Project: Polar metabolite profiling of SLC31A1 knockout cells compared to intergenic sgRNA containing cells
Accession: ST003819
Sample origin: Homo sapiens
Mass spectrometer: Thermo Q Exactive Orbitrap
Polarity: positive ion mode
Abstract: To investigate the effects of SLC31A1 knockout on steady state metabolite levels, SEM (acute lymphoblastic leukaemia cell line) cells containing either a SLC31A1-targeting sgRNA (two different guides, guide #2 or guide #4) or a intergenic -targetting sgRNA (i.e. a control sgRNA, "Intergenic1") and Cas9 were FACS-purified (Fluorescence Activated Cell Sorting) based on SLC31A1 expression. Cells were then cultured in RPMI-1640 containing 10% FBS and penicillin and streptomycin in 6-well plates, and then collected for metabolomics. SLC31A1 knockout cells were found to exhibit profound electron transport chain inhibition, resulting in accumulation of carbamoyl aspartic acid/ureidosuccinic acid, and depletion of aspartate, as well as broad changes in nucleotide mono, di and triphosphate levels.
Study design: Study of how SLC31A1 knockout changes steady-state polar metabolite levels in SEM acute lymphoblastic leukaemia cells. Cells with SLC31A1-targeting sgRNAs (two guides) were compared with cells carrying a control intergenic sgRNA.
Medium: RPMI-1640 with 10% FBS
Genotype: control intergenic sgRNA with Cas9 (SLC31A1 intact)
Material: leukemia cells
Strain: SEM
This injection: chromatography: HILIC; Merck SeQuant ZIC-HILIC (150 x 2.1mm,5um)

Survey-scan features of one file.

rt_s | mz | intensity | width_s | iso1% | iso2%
337 | 137.023 | 9.1e5 | 15 | 12 | -
337 | 173.128 | 5.9e5 | 15 | - | -
337 | 180.146 | 5.8e5 | 15 | - | -
337 | 188.092 | 3.9e5 | 20 | - | -
337 | 169.061 | 2.8e5 | 24 | - | -
337 | 352.162 | 2.7e5 | 12 | - | -
337 | 212.055 | 1.9e5 | 21 | - | -
337 | 450.933 | 1.7e5 | 54 | - | -
337 | 74.060 | 1.2e5 | 31 | - | -
337 | 132.109 | 1.1e5 | 16 | - | -
338 | 374.144 | 2.9e5 | 15 | - | -
338 | 528.074 | 2.6e5 | 18 | - | -
338 | 123.044 | 1.9e5 | 18 | - | -
338 | 139.075 | 1.9e5 | 6 | - | -
338 | 256.081 | 1.7e5 | 31 | - | -
338 | 201.052 | 1.7e5 | 10 | - | -
338 | 132.062 | 1.6e5 | 10 | - | -
338 | 445.201 | 1.4e5 | 7 | - | -
338 | 127.039 | 1.3e5 | 25 | - | -
339 | 271.038 | 1.2e6 | 24 | - | -
339 | 151.039 | 5.5e5 | 21 | 14 | -
339 | 289.136 | 5.3e5 | 20 | - | -
339 | 169.050 | 3.7e5 | 20 | - | -
339 | 302.052 | 1.3e5 | 30 | - | -
339 | 132.143 | 1.1e5 | 8 | - | -
340 | 215.047 | 4.4e5 | 21 | - | -
340 | 227.055 | 1.8e5 | 25 | - | -
340 | 139.164 | 1.2e5 | 6 | - | -
340 | 210.076 | 1.1e5 | 21 | - | -
342 | 215.044 | 4.2e5 | 21 | - | -
342 | 188.055 | 1.2e5 | 20 | - | -
343 | 113.023 | 2.2e5 | 22 | - | -
343 | 786.598 | 1.8e5 | 80 | - | -
343 | 170.045 | 1.7e5 | 24 | - | -
344 | 318.118 | 5.3e5 | 21 | - | -
344 | 144.065 | 4.5e5 | 30 | - | -
344 | 156.065 | 4.4e5 | 21 | - | -
344 | 247.166 | 3.5e5 | 167 | - | -
344 | 206.102 | 3.1e5 | 27 | - | -
344 | 362.973 | 1.3e5 | 47 | - | -
344 | 296.060 | 1.1e5 | 18 | - | -
345 | 238.071 | 5.4e5 | 22 | 12 | -
345 | 260.113 | 2.1e5 | 20 | - | -
345 | 141.055 | 2.1e5 | 16 | - | -
345 | 179.034 | 1.5e5 | 21 | - | -
345 | 459.974 | 1.5e5 | 60 | - | -
345 | 420.331 | 1.2e5 | 50 | - | -
345 | 253.011 | 1.2e5 | 16 | - | -
346 | 129.105 | 1.0e6 | 6 | - | -
346 | 174.076 | 6.8e5 | 23 | - | -
346 | 237.037 | 5.3e5 | 14 | - | -
346 | 76.076 | 3.4e5 | 13 | - | -
346 | 140.034 | 3.3e5 | 25 | - | -
346 | 301.136 | 2.3e5 | 16 | - | -
346 | 115.123 | 2.1e5 | 72 | - | -
346 | 163.071 | 1.8e5 | 20 | - | -
346 | 385.159 | 1.8e5 | 17 | - | -
346 | 138.055 | 1.6e5 | 17 | - | -
346 | 192.078 | 1.6e5 | 14 | - | -
346 | 215.137 | 1.6e5 | 10 | - | -
346 | 107.049 | 1.5e5 | 12 | - | -
346 | 71.013 | 1.5e5 | 13 | - | -
346 | 112.050 | 1.2e5 | 14 | - | -
347 | 260.076 | 1.7e5 | 21 | - | -
347 | 215.041 | 1.4e5 | 23 | - | -
347 | 236.076 | 1.3e5 | 15 | - | -
347 | 164.092 | 1.2e5 | 20 | - | -
347 | 225.123 | 1.2e5 | 12 | - | -
349 | 215.066 | 4.7e5 | 15 | - | -
349 | 216.086 | 3.6e5 | 16 | - | -
349 | 212.106 | 1.8e5 | 18 | - | -
349 | 198.076 | 1.7e5 | 22 | - | -
349 | 85.028 | 1.7e5 | 22 | - | -
349 | 150.055 | 1.1e5 | 15 | - | -
350 | 157.061 | 6.9e5 | 18 | - | -
350 | 200.055 | 4.8e5 | 28 | - | -
350 | 398.010 | 1.5e5 | 40 | - | -
350 | 435.938 | 1.5e5 | 62 | - | -
350 | 367.004 | 1.4e5 | 25 | - | -
350 | 235.075 | 1.2e5 | 13 | - | -
351 | 212.084 | 2.4e5 | 35 | - | -
351 | 212.087 | 2.2e5 | 7 | - | -
351 | 132.066 | 1.8e5 | 28 | - | -
352 | 222.097 | 6.9e5 | 15 | - | -
353 | 178.050 | 5.7e5 | 14 | 12 | -
353 | 760.582 | 3.7e5 | 98 | - | -
353 | 153.066 | 3.5e5 | 14 | - | -
353 | 130.050 | 3.4e5 | 16 | - | -
353 | 158.045 | 2.9e5 | 13 | - | -
353 | 130.086 | 2.3e5 | 16 | - | -
354 | 380.984 | 2.5e5 | 55 | - | -
354 | 227.139 | 1.3e5 | 40 | - | -
355 | 168.090 | 2.8e5 | 13 | - | -
355 | 680.478 | 2.2e5 | 112 | - | -
355 | 118.080 | 1.6e5 | 14 | - | -
355 | 106.086 | 1.6e5 | 14 | - | -
355 | 145.050 | 1.1e5 | 12 | - | -
357 | 127.073 | 4.4e5 | 14 | - | -
358 | 134.118 | 3.9e5 | 30 | - | -
358 | 374.144 | 3.4e5 | 17 | - | -
358 | 132.096 | 3.2e5 | 9 | - | -
358 | 370.233 | 2.4e5 | 17 | - | -
358 | 140.125 | 1.4e5 | 7 | - | -
359 | 185.044 | 6.8e5 | 24 | 15 | -
359 | 118.081 | 4.2e5 | 7 | - | -
359 | 132.106 | 2.2e5 | 16 | - | -
359 | 139.124 | 2.0e5 | 16 | - | -
359 | 365.996 | 1.3e5 | 55 | - | -
360 | 118.082 | 6.1e5 | 7 | - | -
360 | 133.099 | 2.1e5 | 13 | - | -
360 | 92.107 | 1.4e5 | 10 | - | -
360 | 137.112 | 1.1e5 | 15 | - | -
361 | 130.159 | 7.0e5 | 40 | 13 | -
361 | 91.107 | 5.2e5 | 14 | - | -
361 | 180.146 | 4.7e5 | 15 | - | -
361 | 381.161 | 2.9e5 | 17 | - | -
361 | 138.122 | 2.6e5 | 16 | - | -
361 | 212.105 | 2.1e5 | 7 | - | -
361 | 230.140 | 1.7e5 | 215 | - | -
362 | 173.128 | 4.5e5 | 15 | - | -
362 | 247.092 | 2.0e5 | 20 | - | -
362 | 80.049 | 1.5e5 | 12 | - | -
362 | 535.091 | 1.4e5 | 16 | - | -
364 | 217.082 | 9.1e5 | 16 | 10 | -
364 | 434.935 | 8.0e5 | 66 | - | -
364 | 74.087 | 2.5e5 | 14 | - | -
364 | 528.074 | 2.2e5 | 13 | - | -
364 | 245.065 | 1.4e5 | 31 | - | -
364 | 732.551 | 1.1e5 | 81 | - | -
365 | 118.052 | 3.3e5 | 8 | - | -
365 | 139.075 | 1.9e5 | 12 | - | -
365 | 223.060 | 1.8e5 | 40 | - | -
365 | 118.122 | 1.3e5 | 12 | - | -
365 | 90.547 | 1.1e5 | 33 | - | -
365 | 402.966 | 1.1e5 | 54 | - | -
366 | 420.955 | 3.4e5 | 50 | - | -
366 | 118.092 | 3.4e5 | 12 | - | -
366 | 129.105 | 3.3e5 | 10 | - | -
366 | 263.076 | 1.8e5 | 27 | - | -
366 | 132.110 | 1.2e5 | 18 | - | -
367 | 118.090 | 5.2e5 | 15 | - | -
367 | 595.957 | 1.2e5 | 42 | - | -
368 | 436.931 | 1.4e5 | 52 | - | -
369 | 419.964 | 6.1e5 | 63 | - | -
369 | 185.165 | 1.2e5 | 37 | - | -
370 | 225.039 | 2.9e5 | 92 | - | -
370 | 830.904 | 1.3e5 | 74 | - | -
372 | 815.935 | 8.3e5 | 70 | 70 | -
372 | 334.113 | 1.6e5 | 35 | - | -
373 | 228.098 | 1.1e5 | 42 | - | -
374 | 133.072 | 3.6e5 | 13 | - | -
374 | 221.092 | 1.2e5 | 44 | - | -
374 | 155.054 | 1.1e5 | 12 | - | -
375 | 129.105 | 2.2e5 | 12 | - | -
375 | 217.104 | 1.6e5 | 20 | - | -
375 | 302.016 | 1.3e5 | 29 | - | -
376 | 237.196 | 2.6e5 | 65 | - | -
376 | 170.060 | 1.4e5 | 16 | - | -
377 | 118.065 | 2.5e5 | 22 | - | -
377 | 155.090 | 2.1e5 | 16 | - | -
377 | 182.092 | 1.2e5 | 20 | - | -
379 | 120.069 | 2.3e5 | 16 | - | -
379 | 169.125 | 1.3e5 | 14 | - | -
380 | 137.045 | 9.5e5 | 16 | - | -
380 | 156.066 | 3.2e5 | 12 | - | -
380 | 156.078 | 2.7e5 | 16 | - | -
380 | 144.081 | 2.4e5 | 18 | - | -
380 | 852.887 | 2.4e5 | 36 | - | -
380 | 365.206 | 2.3e5 | 151 | - | -
380 | 158.076 | 2.2e5 | 13 | - | -
380 | 132.081 | 1.5e5 | 18 | - | -
380 | 151.057 | 1.5e5 | 9 | - | -
381 | 198.104 | 4.2e5 | 15 | - | -
381 | 155.075 | 4.2e5 | 15 | - | -
381 | 157.072 | 3.9e5 | 16 | - | -
381 | 788.614 | 3.8e5 | 87 | - | -
381 | 215.131 | 2.3e5 | 17 | - | -
381 | 157.079 | 1.3e5 | 16 | - | -
381 | 277.136 | 1.2e5 | 15 | - | -
381 | 154.114 | 1.1e5 | 14 | - | -
382 | 140.044 | 8.7e5 | 16 | - | -
382 | 146.060 | 4.9e5 | 17 | - | -
382 | 516.038 | 2.5e5 | 29 | - | -
382 | 111.059 | 1.7e5 | 16 | - | -
382 | 102.051 | 1.5e5 | 13 | - | -
382 | 218.102 | 1.4e5 | 45 | - | -
382 | 181.097 | 1.2e5 | 15 | - | -
382 | 219.174 | 1.1e5 | 34 | - | -
383 | 240.142 | 4.4e5 | 112 | - | -
383 | 107.065 | 4.4e5 | 16 | - | -
383 | 159.091 | 2.8e5 | 15 | - | -
383 | 212.105 | 2.5e5 | 14 | - | -
383 | 496.938 | 1.4e5 | 66 | - | -
383 | 173.137 | 1.1e5 | 30 | - | -
384 | 836.913 | 5.9e5 | 38 | 34 | -
384 | 138.054 | 2.6e5 | 28 | - | -
384 | 155.045 | 2.2e5 | 12 | - | -
384 | 108.060 | 1.9e5 | 16 | - | -
384 | 91.040 | 1.7e5 | 16 | - | -
384 | 173.056 | 1.6e5 | 14 | - | -
384 | 157.064 | 1.1e5 | 20 | - | -
385 | 172.072 | 7.2e5 | 14 | - | -
385 | 142.097 | 6.0e5 | 18 | - | -
385 | 102.128 | 5.2e5 | 14 | - | -
385 | 184.108 | 3.6e5 | 20 | - | -
385 | 311.118 | 2.4e5 | 14 | - | -
385 | 156.022 | 1.2e5 | 6 | - | -
387 | 205.118 | 3.1e5 | 15 | - | -
387 | 212.106 | 2.8e5 | 10 | - | -
387 | 289.136 | 1.9e5 | 14 | - | -
387 | 234.185 | 1.1e5 | 53 | - | -
388 | 91.058 | 2.7e5 | 30 | - | -
388 | 120.070 | 1.3e5 | 27 | - | -
389 | 630.048 | 5.8e5 | 62 | 29 | 18
390 | 212.087 | 4.0e5 | 53 | - | -
390 | 362.107 | 1.7e5 | 36 | - | -
390 | 282.119 | 1.5e5 | 15 | - | -
391 | 138.076 | 1.2e6 | 37 | - | -
391 | 400.243 | 2.7e5 | 120 | - | -
391 | 113.071 | 1.5e5 | 61 | - | -
391 | 230.102 | 1.2e5 | 18 | - | -
391 | 207.149 | 1.1e5 | 25 | - | -
392 | 119.082 | 1.1e6 | 14 | - | -
394 | 193.134 | 4.3e5 | 119 | - | -
394 | 313.175 | 4.3e5 | 106 | - | -
394 | 223.100 | 2.1e5 | 17 | - | -
394 | 838.911 | 1.6e5 | 35 | - | -
394 | 159.083 | 1.2e5 | 6 | - | -
395 | 440.942 | 4.3e5 | 25 | - | -
395 | 118.123 | 3.6e5 | 13 | - | -
395 | 100.112 | 1.1e5 | 82 | - | -
396 | 84.044 | 1.1e6 | 39 | - | -
396 | 131.081 | 3.1e5 | 53 | - | -
396 | 331.153 | 1.5e5 | 29 | - | -
396 | 120.061 | 1.3e5 | 38 | - | -
396 | 102.028 | 1.2e5 | 15 | - | -
396 | 103.052 | 1.2e5 | 28 | - | -
396 | 102.083 | 1.1e5 | 27 | - | -
397 | 74.060 | 3.8e5 | 32 | - | -
397 | 102.051 | 2.1e5 | 25 | - | -
397 | 170.117 | 1.9e5 | 23 | - | -
397 | 358.197 | 1.6e5 | 23 | - | -
397 | 212.012 | 1.3e5 | 32 | - | -
397 | 237.054 | 1.2e5 | 13 | - | -
398 | 178.123 | 5.1e5 | 44 | - | -
398 | 142.063 | 3.1e5 | 12 | - | -
398 | 160.074 | 2.2e5 | 10 | - | -
398 | 102.052 | 1.9e5 | 22 | - | -
398 | 167.048 | 1.6e5 | 16 | - | -
398 | 263.050 | 1.5e5 | 10 | - | -
399 | 95.060 | 4.7e5 | 20 | - | -
399 | 88.112 | 1.8e5 | 10 | - | -
399 | 212.176 | 1.5e5 | 37 | - | -
399 | 141.110 | 1.3e5 | 15 | - | -
401 | 90.091 | 7.0e5 | 14 | - | -
401 | 141.072 | 2.1e5 | 14 | - | -
401 | 456.917 | 1.4e5 | 23 | - | -
401 | 157.170 | 1.2e5 | 58 | - | -
402 | 212.105 | 3.2e5 | 10 | - | -
402 | 102.058 | 2.1e5 | 13 | - | -
403 | 217.082 | 8.8e5 | 15 | 11 | -
403 | 212.014 | 1.5e5 | 24 | - | -
403 | 601.334 | 1.3e5 | 9 | - | -
403 | 432.031 | 1.2e5 | 14 | - | -
404 | 165.051 | 9.0e5 | 23 | - | -
404 | 198.087 | 7.0e5 | 9 | - | -
404 | 228.123 | 2.4e5 | 111 | - | -
404 | 181.028 | 2.4e5 | 20 | - | -
404 | 413.141 | 2.2e5 | 12 | - | -
404 | 206.077 | 2.1e5 | 24 | - | -
404 | 154.134 | 1.3e5 | 32 | - | -
405 | 241.079 | 7.9e5 | 8 | - | -
405 | 102.058 | 1.8e5 | 15 | - | -
405 | 263.123 | 1.3e5 | 21 | - | -
406 | 247.129 | 5.8e5 | 14 | - | -
406 | 227.102 | 4.0e5 | 10 | - | -
406 | 164.092 | 2.4e5 | 9 | - | -
406 | 154.086 | 2.2e5 | 67 | - | -
406 | 366.075 | 2.1e5 | 9 | - | -
406 | 230.113 | 1.8e5 | 21 | - | -
406 | 311.118 | 1.7e5 | 15 | - | -
407 | 436.142 | 8.8e5 | 8 | 14 | -
407 | 262.128 | 5.1e5 | 8 | - | -
407 | 806.939 | 2.3e5 | 12 | - | -
407 | 776.964 | 1.3e5 | 7 | - | -
407 | 492.960 | 1.1e5 | 6 | - | -
407 | 224.055 | 1.1e5 | 29 | - | -
409 | 245.077 | 8.3e5 | 9 | - | -
409 | 244.081 | 6.2e5 | 13 | - | -
409 | 280.139 | 5.8e5 | 8 | - | -
409 | 225.087 | 5.7e5 | 8 | - | -
409 | 229.118 | 5.5e5 | 8 | - | -
409 | 279.097 | 5.0e5 | 7 | - | -
409 | 199.071 | 4.9e5 | 10 | - | -
409 | 784.957 | 4.8e5 | 8 | 31 | -
409 | 167.081 | 3.6e5 | 43 | - | -
409 | 215.066 | 3.3e5 | 10 | - | -
409 | 172.024 | 3.3e5 | 9 | - | -
409 | 228.086 | 2.6e5 | 9 | - | -
409 | 211.069 | 2.6e5 | 7 | - | -
409 | 227.065 | 2.6e5 | 13 | - | -
409 | 488.005 | 2.3e5 | 8 | - | -
409 | 160.060 | 2.2e5 | 28 | - | -
409 | 248.063 | 2.2e5 | 7 | - | -
409 | 762.974 | 2.0e5 | 6 | - | -
409 | 371.192 | 2.0e5 | 9 | - | -
409 | 198.076 | 1.9e5 | 13 | - | -
409 | 186.040 | 1.8e5 | 10 | - | -
409 | 196.060 | 1.8e5 | 24 | - | -
409 | 235.080 | 1.7e5 | 36 | - | -
409 | 242.113 | 1.7e5 | 7 | - | -
409 | 208.064 | 1.6e5 | 6 | - | -
409 | 267.108 | 1.6e5 | 7 | - | -
409 | 274.092 | 1.5e5 | 13 | - | -
409 | 575.053 | 1.5e5 | 7 | - | -
409 | 288.107 | 1.4e5 | 70 | - | -
409 | 410.027 | 1.4e5 | 5 | - | -
409 | 253.129 | 1.3e5 | 8 | - | -
409 | 147.076 | 1.3e5 | 64 | - | -
409 | 267.097 | 1.3e5 | 6 | - | -
409 | 290.087 | 1.2e5 | 24 | - | -
409 | 331.002 | 1.2e5 | 170 | - | -
409 | 223.071 | 1.2e5 | 15 | - | -
409 | 124.063 | 1.2e5 | 7 | - | -
410 | 348.994 | 1.2e6 | 7 | 18 | -
410 | 172.060 | 1.1e6 | 13 | 10 | -
410 | 204.087 | 1.0e6 | 19 | - | -
410 | 273.071 | 9.3e5 | 7 | - | -
410 | 109.040 | 8.3e5 | 8 | - | -
410 | 226.071 | 8.0e5 | 8 | 13 | -
410 | 217.071 | 6.2e5 | 9 | - | -
410 | 258.097 | 5.2e5 | 8 | - | -
410 | 186.076 | 5.1e5 | 43 | - | -
410 | 144.066 | 4.5e5 | 12 | - | -
410 | 213.087 | 4.4e5 | 12 | - | -
410 | 145.072 | 4.4e5 | 13 | - | -
410 | 229.082 | 3.9e5 | 8 | - | -
410 | 404.961 | 3.8e5 | 7 | - | -
410 | 135.055 | 3.7e5 | 9 | - | -
410 | 174.040 | 3.2e5 | 9 | - | -
410 | 192.050 | 3.1e5 | 8 | - | -
410 | 259.092 | 2.9e5 | 10 | - | -
410 | 263.076 | 2.7e5 | 9 | - | -
410 | 754.983 | 2.5e5 | 6 | - | -
410 | 266.087 | 2.4e5 | 8 | - | -
410 | 245.066 | 2.4e5 | 8 | - | -
410 | 289.102 | 2.3e5 | 9 | - | -
410 | 733.002 | 2.3e5 | 5 | - | -
410 | 289.136 | 2.0e5 | 16 | - | -
410 | 294.140 | 1.9e5 | 6 | - | -
410 | 273.060 | 1.9e5 | 9 | - | -
410 | 246.097 | 1.9e5 | 38 | - | -
410 | 176.038 | 1.9e5 | 7 | - | -
410 | 207.076 | 1.8e5 | 8 | - | -
410 | 600.074 | 1.7e5 | 8 | - | -
410 | 195.076 | 1.7e5 | 16 | - | -
410 | 214.082 | 1.7e5 | 14 | - | -
410 | 248.076 | 1.6e5 | 10 | - | -
410 | 344.097 | 1.6e5 | 12 | - | -
410 | 227.055 | 1.6e5 | 10 | - | -
410 | 653.103 | 1.6e5 | 7 | - | -
410 | 271.092 | 1.6e5 | 10 | - | -
410 | 316.102 | 1.4e5 | 9 | - | -
410 | 565.982 | 1.4e5 | 6 | - | -
410 | 430.000 | 1.3e5 | 15 | - | -
410 | 262.092 | 1.3e5 | 28 | - | -
410 | 156.029 | 1.3e5 | 16 | - | -
410 | 255.048 | 1.3e5 | 7 | - | -
410 | 284.112 | 1.3e5 | 6 | - | -
410 | 150.001 | 1.2e5 | 6 | - | -
410 | 346.113 | 1.1e5 | 29 | - | -
410 | 332.097 | 1.1e5 | 43 | - | -
410 | 238.071 | 1.1e5 | 7 | - | -
410 | 151.050 | 1.1e5 | 9 | - | -
411 | 220.081 | 8.5e5 | 21 | - | -
411 | 256.092 | 7.7e5 | 9 | - | -
411 | 559.997 | 7.6e5 | 12 | 27 | 29
411 | 187.071 | 6.9e5 | 16 | - | -
411 | 166.061 | 6.3e5 | 8 | - | -
411 | 113.035 | 4.4e5 | 7 | - | -
411 | 126.055 | 4.3e5 | 14 | - | -
411 | 153.066 | 3.5e5 | 9 | - | -
411 | 260.076 | 3.4e5 | 9 | - | -
411 | 133.072 | 3.4e5 | 12 | - | -
411 | 175.108 | 3.0e5 | 53 | - | -
411 | 230.066 | 2.6e5 | 16 | - | -
411 | 365.997 | 2.5e5 | 8 | - | -
411 | 243.097 | 2.5e5 | 12 | - | -
411 | 256.082 | 2.0e5 | 13 | - | -
411 | 181.049 | 1.8e5 | 9 | - | -
411 | 214.032 | 1.8e5 | 8 | - | -
411 | 146.045 | 1.6e5 | 26 | - | -
411 | 229.155 | 1.6e5 | 12 | - | -
411 | 182.045 | 1.5e5 | 9 | - | -
411 | 570.938 | 1.4e5 | 8 | - | -
411 | 327.069 | 1.4e5 | 15 | - | -
411 | 284.076 | 1.3e5 | 10 | - | -
411 | 212.056 | 1.3e5 | 29 | - | -
411 | 246.061 | 1.3e5 | 8 | - | -
411 | 275.076 | 1.2e5 | 7 | - | -
